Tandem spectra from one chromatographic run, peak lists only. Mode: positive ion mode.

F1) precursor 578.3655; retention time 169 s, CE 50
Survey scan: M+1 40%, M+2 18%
strong (>30%): 70.0652 86.0968 120.0806 309.7706 358.1043 358.2725 384.2016 403.8615 431.9744 518.4827

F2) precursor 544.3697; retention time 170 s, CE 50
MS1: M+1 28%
strong (>30%): 70.0649 72.0805
medium (5-30%): 86.0966 229.1543

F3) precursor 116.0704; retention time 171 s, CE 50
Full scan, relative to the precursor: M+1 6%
strong (>30%): 70.0650
medium (5-30%): 116.0704

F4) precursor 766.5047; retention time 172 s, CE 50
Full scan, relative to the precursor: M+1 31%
strong (>30%): 114.1310 132.9310 166.7924 206.2061 293.7828 459.7418 477.4542

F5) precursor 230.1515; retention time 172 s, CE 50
strong (>30%): 70.0650 71.0683
weak (<5%): 72.0807 86.0963

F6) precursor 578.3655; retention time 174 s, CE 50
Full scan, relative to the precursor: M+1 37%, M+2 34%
strong (>30%): 70.0651 228.4262
medium (5-30%): 72.0805 73.2611 76.7606 86.0968 104.2860 129.4861 131.2365 139.6297 168.3321

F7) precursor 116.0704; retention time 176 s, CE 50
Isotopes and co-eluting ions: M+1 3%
strong (>30%): 70.0650
medium (5-30%): 116.0704

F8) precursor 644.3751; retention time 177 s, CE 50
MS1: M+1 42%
strong (>30%): 70.0651 110.0711 251.1508 258.0885 300.8893

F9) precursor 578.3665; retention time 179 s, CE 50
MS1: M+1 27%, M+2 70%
strong (>30%): 70.0651 228.4176
medium (5-30%): 104.4644 137.9081 179.3315 294.9516

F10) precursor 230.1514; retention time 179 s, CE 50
strong (>30%): 70.0650 71.0683
weak (<5%): 72.0807 86.0963 87.0996

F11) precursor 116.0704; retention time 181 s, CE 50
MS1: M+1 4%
strong (>30%): 70.0650
medium (5-30%): 116.0705

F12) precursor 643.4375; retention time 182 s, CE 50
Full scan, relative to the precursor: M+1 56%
strong (>30%): 70.0651 76.9142 221.8795 310.9276 335.7956

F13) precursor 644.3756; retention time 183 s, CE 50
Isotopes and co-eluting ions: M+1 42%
strong (>30%): 70.0653 251.1529 447.3996 549.4337

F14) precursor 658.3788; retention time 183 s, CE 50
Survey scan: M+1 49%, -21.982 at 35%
strong (>30%): 70.0651 72.0806 109.9886 164.9950 216.8560 355.7874

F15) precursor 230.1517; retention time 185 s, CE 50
strong (>30%): 70.0650 71.0683
weak (<5%): 72.0807 86.0963

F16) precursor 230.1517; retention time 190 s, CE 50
strong (>30%): 70.0650 71.0683
weak (<5%): 72.0808 86.0962

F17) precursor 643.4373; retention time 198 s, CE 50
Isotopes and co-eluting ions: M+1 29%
strong (>30%): 70.0650 72.0807 86.0965 116.0708 185.1653 213.1611
medium (5-30%): 69.0351

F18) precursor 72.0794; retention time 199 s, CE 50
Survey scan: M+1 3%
strong (>30%): 55.0541 72.0807
medium (5-30%): 57.0572
weak (<5%): 53.0385

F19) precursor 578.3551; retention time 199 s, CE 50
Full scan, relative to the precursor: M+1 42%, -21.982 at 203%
strong (>30%): 70.0650 263.1400
medium (5-30%): 71.9417 94.9969 99.9803

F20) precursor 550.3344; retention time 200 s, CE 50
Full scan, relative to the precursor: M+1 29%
strong (>30%): 228.4202
medium (5-30%): 67.9929 110.0719 133.6141 140.7226 178.7204 214.6759 228.3698 228.4740

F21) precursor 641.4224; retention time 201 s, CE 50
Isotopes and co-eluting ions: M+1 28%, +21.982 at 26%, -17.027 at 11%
strong (>30%): 70.0650 228.4097 228.4402
medium (5-30%): 72.0808 74.4799 88.3094 124.7610 137.0949

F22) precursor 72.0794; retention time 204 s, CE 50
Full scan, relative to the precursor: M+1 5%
strong (>30%): 55.0541 72.0807
medium (5-30%): 57.0572
weak (<5%): 53.0385

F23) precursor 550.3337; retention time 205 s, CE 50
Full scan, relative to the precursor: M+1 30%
strong (>30%): 70.0653 294.9921 306.8689 373.7454

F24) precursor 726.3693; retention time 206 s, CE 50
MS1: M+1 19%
strong (>30%): 86.0960 231.1705
medium (5-30%): 91.9261 552.2831

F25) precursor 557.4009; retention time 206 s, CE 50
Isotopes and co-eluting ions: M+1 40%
strong (>30%): 70.0652 72.0809 84.0807 86.0965 173.9259 176.8295 225.1605 242.1866 342.9238

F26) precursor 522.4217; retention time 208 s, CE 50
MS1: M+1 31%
strong (>30%): 104.1069
medium (5-30%): 60.0805

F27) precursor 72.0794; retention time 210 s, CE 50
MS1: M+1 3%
strong (>30%): 55.0541 72.0807
medium (5-30%): 57.0572

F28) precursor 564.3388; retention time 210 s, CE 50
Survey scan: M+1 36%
strong (>30%): 70.0650 72.0807 86.0964
medium (5-30%): 171.8431

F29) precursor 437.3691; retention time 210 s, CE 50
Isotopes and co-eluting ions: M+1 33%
strong (>30%): 104.1067 228.4203
medium (5-30%): 50.4765 51.2334 61.3569 75.4483 93.7252 133.6788 228.3724 396.2735

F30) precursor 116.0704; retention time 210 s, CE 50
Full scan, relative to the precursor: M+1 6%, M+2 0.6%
strong (>30%): 70.0650
medium (5-30%): 116.0705

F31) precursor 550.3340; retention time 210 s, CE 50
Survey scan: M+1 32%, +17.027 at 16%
strong (>30%): 228.4258
medium (5-30%): 62.2096 81.2327 87.1347 91.0338 235.1199 424.6431

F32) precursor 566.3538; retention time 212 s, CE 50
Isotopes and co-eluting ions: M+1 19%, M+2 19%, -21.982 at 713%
strong (>30%): 104.1068 120.0809 213.9676 304.7987 453.7423 473.2591 487.0508 511.1599

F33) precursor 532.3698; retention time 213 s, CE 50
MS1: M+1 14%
strong (>30%): 86.0965 104.1071 228.4283
medium (5-30%): 62.8488 100.6961 349.2089

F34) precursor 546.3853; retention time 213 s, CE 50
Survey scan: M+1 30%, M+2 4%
strong (>30%): 70.0649 72.0807 171.1489
medium (5-30%): 110.1514 306.7335

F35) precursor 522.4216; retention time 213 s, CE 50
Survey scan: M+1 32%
strong (>30%): 104.1069
medium (5-30%): 60.0807
weak (<5%): 228.4001 228.4327

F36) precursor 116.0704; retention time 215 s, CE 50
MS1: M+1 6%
strong (>30%): 70.0650
medium (5-30%): 116.0705

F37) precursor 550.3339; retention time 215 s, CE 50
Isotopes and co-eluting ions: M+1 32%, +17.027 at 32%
strong (>30%): 108.2906 110.0715 129.6986 228.4169 235.1180

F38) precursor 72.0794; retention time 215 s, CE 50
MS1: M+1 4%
strong (>30%): 55.0541 72.0807
medium (5-30%): 57.0572

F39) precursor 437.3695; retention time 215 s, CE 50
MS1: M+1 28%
strong (>30%): 228.4264
medium (5-30%): 91.2214 104.1070 136.4883 228.3952

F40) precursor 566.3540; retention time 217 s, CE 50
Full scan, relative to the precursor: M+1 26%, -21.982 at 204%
strong (>30%): 70.0653 120.0807 160.8110 236.7271 496.0378 560.3531

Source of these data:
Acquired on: Thermo Orbitrap Exploris 240
Run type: pooled QC
This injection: material: Bacterial cells
Study: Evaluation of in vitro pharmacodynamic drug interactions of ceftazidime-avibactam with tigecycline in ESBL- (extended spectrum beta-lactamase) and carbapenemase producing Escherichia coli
